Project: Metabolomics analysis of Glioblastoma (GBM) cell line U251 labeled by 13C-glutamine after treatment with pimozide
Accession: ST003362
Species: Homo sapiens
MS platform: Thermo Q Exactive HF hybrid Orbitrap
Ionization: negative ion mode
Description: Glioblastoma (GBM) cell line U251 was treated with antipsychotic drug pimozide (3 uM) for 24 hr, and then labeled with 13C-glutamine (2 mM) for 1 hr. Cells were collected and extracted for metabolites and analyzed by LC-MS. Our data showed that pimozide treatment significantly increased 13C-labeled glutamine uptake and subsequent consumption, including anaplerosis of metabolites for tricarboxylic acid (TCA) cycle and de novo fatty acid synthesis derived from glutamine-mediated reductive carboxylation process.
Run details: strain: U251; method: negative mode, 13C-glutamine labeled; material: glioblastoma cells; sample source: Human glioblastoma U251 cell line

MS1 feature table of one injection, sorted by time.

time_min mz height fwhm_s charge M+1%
5.05 381.942 1.8e5 3 - -
5.05 243.955 1.8e5 4 - -
5.05 279.059 1.7e5 3 - -
5.05 354.031 1.4e5 3 - -
5.05 224.023 1.4e5 4 - -
5.05 246.935 9.1e5 4 - -
5.05 202.997 4.6e5 7 - -
5.05 232.932 2.4e5 6 - -
5.05 347.103 2.3e5 18 - -
5.05 196.022 2.1e5 4 - -
5.05 340.000 1.6e5 3 1 36
5.05 355.995 1.6e5 3 - -
5.05 282.978 1.4e5 3 - -
5.05 254.897 1.4e5 4 - -
5.05 185.007 4.0e5 7 - -
5.09 191.031 2.8e5 5 1 6
5.09 157.014 2.8e5 3 - -
5.09 113.024 2.7e5 4 - -
5.10 209.041 2.8e5 3 - -
5.10 207.918 1.4e5 2 - -
5.11 161.914 9.6e5 2 - -
5.11 160.061 9.6e5 4 1 7
5.11 214.880 7.7e5 3 - -
5.11 247.891 3.9e5 2 - -
5.11 221.874 3.3e5 2 - -
5.11 210.007 3.1e5 4 - -
5.11 195.906 3.0e5 2 - -
5.11 69.009 2.6e5 85 - -
5.11 216.877 2.6e5 3 - -
5.11 248.893 2.4e5 2 - -
5.11 223.872 2.2e5 2 - -
5.11 282.841 1.7e5 4 - -
5.11 246.894 1.5e5 2 - -
5.11 287.984 5.1e5 4 1 13
5.11 110.976 3.0e5 2 - -
5.11 268.920 2.4e5 2 - -
5.11 244.896 2.3e5 2 - -
5.11 239.903 2.3e5 2 - -
5.11 146.966 2.2e5 3 - -
5.11 240.901 1.7e5 2 - -
